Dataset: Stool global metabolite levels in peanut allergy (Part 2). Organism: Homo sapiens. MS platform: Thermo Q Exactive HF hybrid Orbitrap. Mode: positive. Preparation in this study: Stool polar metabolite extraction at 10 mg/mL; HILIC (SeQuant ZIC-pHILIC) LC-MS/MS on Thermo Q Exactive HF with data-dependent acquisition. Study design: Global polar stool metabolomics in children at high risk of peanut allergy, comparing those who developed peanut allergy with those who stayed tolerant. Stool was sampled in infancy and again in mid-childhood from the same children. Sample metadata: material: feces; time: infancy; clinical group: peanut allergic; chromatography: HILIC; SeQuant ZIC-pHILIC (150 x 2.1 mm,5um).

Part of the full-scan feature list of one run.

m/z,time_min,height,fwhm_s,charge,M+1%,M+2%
185.1400,17.54,2.0e5,23,1,9,-
177.0614,17.54,2.0e5,22,-,-,-
70.0659,17.58,2.1e5,6,-,-,-
97.9919,17.65,2.6e5,23,-,-,-
133.1253,17.65,1.1e5,18,-,-,-
86.0971,17.69,1.8e5,19,-,-,-
137.9844,17.71,1.9e5,65,1,3,-
289.1517,17.71,1.3e5,47,1,12,-
133.1246,17.74,9.7e4,13,-,-,-
289.1490,17.80,1.4e5,48,1,13,-
213.0984,17.82,1.2e5,20,-,-,-
147.1132,17.89,9.2e4,20,-,-,-
169.0976,18.00,1.3e5,56,-,-,-
247.1835,18.00,1.3e5,24,-,-,-
86.0971,18.02,2.1e5,9,-,-,-
186.9446,18.06,8.9e4,24,-,-,-
117.1027,18.13,4.2e5,24,-,-,-
90.0920,18.26,3.5e5,50,-,-,-
213.0988,18.28,1.5e5,50,-,-,-
189.1350,18.37,3.0e5,24,-,-,-
202.9220,18.37,1.3e5,21,-,-,-
234.0777,18.39,2.5e5,67,-,-,-
252.1335,18.39,1.6e5,20,1,10,-
236.1397,18.39,1.4e5,19,-,-,-
252.1349,18.47,1.6e5,21,-,-,-
180.0448,18.50,1.4e5,117,-,-,-
162.9295,18.50,9.4e4,52,-,-,-
202.9219,18.59,1.6e5,35,-,-,-
164.0672,18.61,5.4e5,182,-,-,-
236.1395,18.61,1.7e5,23,-,-,-
97.9919,18.67,3.0e5,87,-,-,-
186.9445,18.67,1.1e5,26,1,12,-
168.9463,18.69,4.5e5,74,-,-,-
146.9807,18.69,3.1e5,117,-,-,-
178.1077,18.69,2.4e5,20,-,-,-
137.9842,18.71,2.9e5,69,-,-,-
76.0764,18.74,3.5e5,34,-,-,-
213.0985,18.74,1.1e5,16,-,-,-
95.0610,18.76,2.0e5,34,-,-,-
120.9727,18.76,9.0e4,28,-,-,-
137.9842,18.97,2.2e5,12,1,4,-
147.1448,19.02,9.8e4,6,-,-,-
234.0771,19.08,4.4e5,22,1,3,-
147.0798,19.12,1.3e5,5,-,-,-
231.0682,19.15,1.1e5,42,-,-,-
256.0995,19.15,1.0e5,33,-,-,-
256.1018,19.15,9.1e4,35,-,-,-
214.0913,19.17,1.5e5,33,-,-,-
147.1449,19.19,3.4e5,8,1,9,-
147.0804,19.19,2.3e5,7,-,-,-
213.0984,19.24,2.7e5,26,1,10,-
121.0653,19.24,1.1e5,23,-,-,-
147.0812,19.26,3.7e5,16,-,-,-
359.1619,19.26,9.5e4,23,-,-,-
129.1026,19.28,2.7e5,20,-,-,-
300.6467,19.28,9.4e4,18,2,37,-
203.2236,19.28,8.8e4,12,-,-,-
358.1992,19.30,4.3e5,27,-,-,-
148.1102,19.30,3.9e5,22,1,8,-
293.2167,19.30,2.4e5,18,1,14,-
293.2191,19.30,2.2e5,14,1,15,-
214.0902,19.30,1.6e5,27,-,-,-
137.1037,19.30,1.5e5,20,-,-,-
167.0819,19.30,1.2e5,21,-,-,-
315.1984,19.30,1.2e5,18,-,-,-
359.1656,19.30,9.4e4,19,1,24,-
315.2015,19.32,1.0e5,16,-,-,-
147.0799,19.34,3.3e5,14,1,8,-
167.0819,19.34,9.0e4,12,-,-,-
147.1457,19.36,3.2e5,11,-,-,-
213.0986,19.38,2.9e5,18,-,-,-
319.1622,19.38,1.7e5,51,-,-,-
319.1481,19.38,1.2e5,22,1,21,-
170.0986,19.38,1.1e5,15,-,-,-
337.1801,19.38,9.2e4,23,-,-,-
147.1440,19.42,1.8e5,6,-,-,-
98.0606,19.44,1.7e5,28,-,-,-
180.0448,19.44,1.1e5,14,-,-,-
231.0700,19.49,1.4e5,38,-,-,-
319.1512,19.49,1.0e5,22,1,18,-
99.0923,19.55,3.5e5,36,-,-,-
213.0987,19.63,1.9e5,22,-,-,-
133.0975,19.68,3.8e5,36,-,-,-
128.0710,19.72,4.0e5,36,-,-,-
234.0775,19.74,4.3e5,36,-,-,-
102.0919,19.76,4.6e5,37,-,-,-
116.0711,19.82,2.1e5,105,-,-,-
88.0763,19.85,1.9e5,51,-,-,-
86.0971,19.91,3.2e5,14,-,-,-
120.9727,20.02,8.9e4,34,1,11,8
202.9218,20.04,1.9e5,40,-,-,-
234.0777,20.04,1.2e5,6,1,11,-
86.0971,20.12,2.5e5,24,-,-,-
169.0974,20.12,9.6e4,14,-,-,-
175.1600,20.15,9.4e4,8,-,-,-
234.0766,20.17,1.2e5,22,-,-,-
123.0557,20.19,9.5e4,27,-,-,-
175.0784,20.29,1.4e5,6,1,9,-
255.0965,20.31,2.2e5,32,-,-,-
184.1243,20.34,4.5e5,25,-,-,-
255.0982,20.34,2.2e5,33,1,13,-
234.0774,20.34,1.3e5,36,-,-,-
176.1163,20.36,4.5e5,28,-,-,-
213.0986,20.36,2.0e5,69,-,-,-
197.1011,20.36,1.9e5,22,-,-,-
214.0907,20.36,9.6e4,87,-,-,-
130.0868,20.36,9.2e4,13,-,-,-
180.1597,20.38,1.3e5,64,-,-,-
184.1305,20.38,1.2e5,29,-,-,-
219.1094,20.38,9.4e4,24,-,-,-
175.1617,20.44,1.5e5,18,-,-,-
189.1792,20.44,1.2e5,52,-,-,-
197.1014,20.49,1.6e5,13,-,-,-
175.0773,20.49,1.5e5,19,-,-,-
180.0446,20.51,2.8e5,69,1,6,-
169.0975,20.51,1.1e5,34,1,6,-
86.0971,20.61,2.4e5,9,-,-,-
88.0763,20.63,2.0e5,8,-,-,-
214.0914,20.63,9.7e4,73,-,-,-
127.0982,20.72,1.2e5,31,-,-,-
86.0971,20.78,3.0e5,10,-,-,-
147.1131,20.85,3.6e5,86,-,-,-
234.0778,20.85,1.4e5,19,-,-,-
130.0867,20.85,9.3e4,45,-,-,-
86.0971,20.93,3.3e5,12,-,-,-
234.0778,20.93,9.4e4,10,1,9,8
186.9443,20.95,1.3e5,72,-,-,-
162.9294,21.15,1.3e5,84,-,-,-
234.0776,21.15,9.1e4,9,1,8,-
186.9446,21.26,1.1e5,22,-,-,-
86.0971,21.30,3.6e5,21,-,-,-
213.0986,21.30,1.4e5,29,1,9,5
122.0068,21.32,1.1e5,35,-,-,-
203.9561,21.32,1.0e5,30,-,-,-
88.0876,21.67,1.0e5,28,-,-,-
146.9806,21.72,3.4e5,427,-,-,-
132.1134,21.72,3.2e5,29,1,3,-
203.9560,21.72,8.8e4,24,-,-,-
234.0776,21.85,2.6e5,28,1,4,-
203.9558,21.85,9.0e4,12,-,-,-
116.0711,22.05,1.2e5,65,-,-,-
214.0912,22.18,9.3e4,15,-,-,-
137.9841,22.43,3.4e5,279,-,-,-
214.0912,22.43,9.9e4,22,-,-,-
105.0429,22.43,8.7e4,91,-,-,-
145.1087,22.48,1.0e5,7,-,-,-
123.0407,22.65,6.0e5,404,-,-,-
86.0971,22.65,4.2e5,80,1,3,-
203.9560,22.65,9.6e4,49,-,-,-
145.1087,22.78,3.1e5,31,1,3,-
74.0608,22.89,1.8e5,134,-,-,-
214.0908,22.89,9.0e4,44,-,-,-
203.9559,22.91,1.0e5,14,-,-,-
122.0067,22.91,9.9e4,151,-,-,-
202.9219,23.07,3.2e5,200,-,-,-
120.9727,23.07,1.2e5,206,-,-,-
164.0671,23.09,6.1e5,397,-,-,-
214.0912,23.11,9.5e4,39,-,-,-
143.0400,23.11,8.8e4,81,-,-,-
86.0971,23.45,4.6e5,49,-,-,-
213.0987,23.45,2.2e5,284,1,6,-
162.9294,23.48,1.6e5,224,-,-,-
203.9560,23.50,1.0e5,65,-,-,-
214.0909,23.69,8.8e4,27,-,-,-
203.9560,23.82,8.9e4,25,-,-,-
189.1793,23.89,1.8e5,191,-,-,-
157.1704,23.89,1.1e5,101,-,-,-
202.1917,24.06,1.1e5,71,-,-,-
74.0608,24.10,1.7e5,22,-,-,-
74.0608,24.17,1.7e5,5,-,-,-
97.9919,24.23,4.6e5,473,-,-,-
214.0911,24.39,9.3e4,31,-,-,-
143.0400,24.43,1.4e5,79,-,-,-
203.9561,24.47,8.8e4,38,-,-,-
74.0608,24.56,1.7e5,30,-,-,-
74.0608,24.86,1.7e5,10,-,-,-
74.0608,24.95,1.5e5,8,-,-,-
86.0971,25.18,4.9e5,110,-,-,-
74.0608,25.18,1.6e5,22,-,-,-
202.1917,25.18,1.1e5,119,-,-,-
214.0910,25.20,9.0e4,23,-,-,-
144.0812,25.36,1.0e5,27,-,-,-
86.0971,25.38,4.6e5,5,-,-,-
143.0400,25.48,1.4e5,76,-,-,-
182.0240,25.48,8.9e4,125,-,-,-
74.0608,25.72,1.7e5,65,-,-,-
103.1235,26.02,3.7e5,284,-,-,-
143.0400,26.02,1.3e5,24,-,-,-
180.0883,26.21,9.4e4,29,-,-,-
106.9721,26.28,3.8e5,34,-,-,-
234.0777,26.28,3.6e5,295,-,-,-
105.0428,26.28,3.2e5,40,-,-,-
86.0971,26.38,5.2e5,109,-,-,-
296.9193,26.38,9.7e4,103,-,-,-
234.9184,26.40,3.0e5,52,-,-,-
296.9168,26.42,9.7e4,111,-,-,-
180.0883,26.49,8.7e4,23,-,-,-
202.9218,26.51,1.1e5,16,-,-,-
74.0608,26.57,1.6e5,111,-,-,-
213.0987,26.81,2.1e5,78,-,-,-
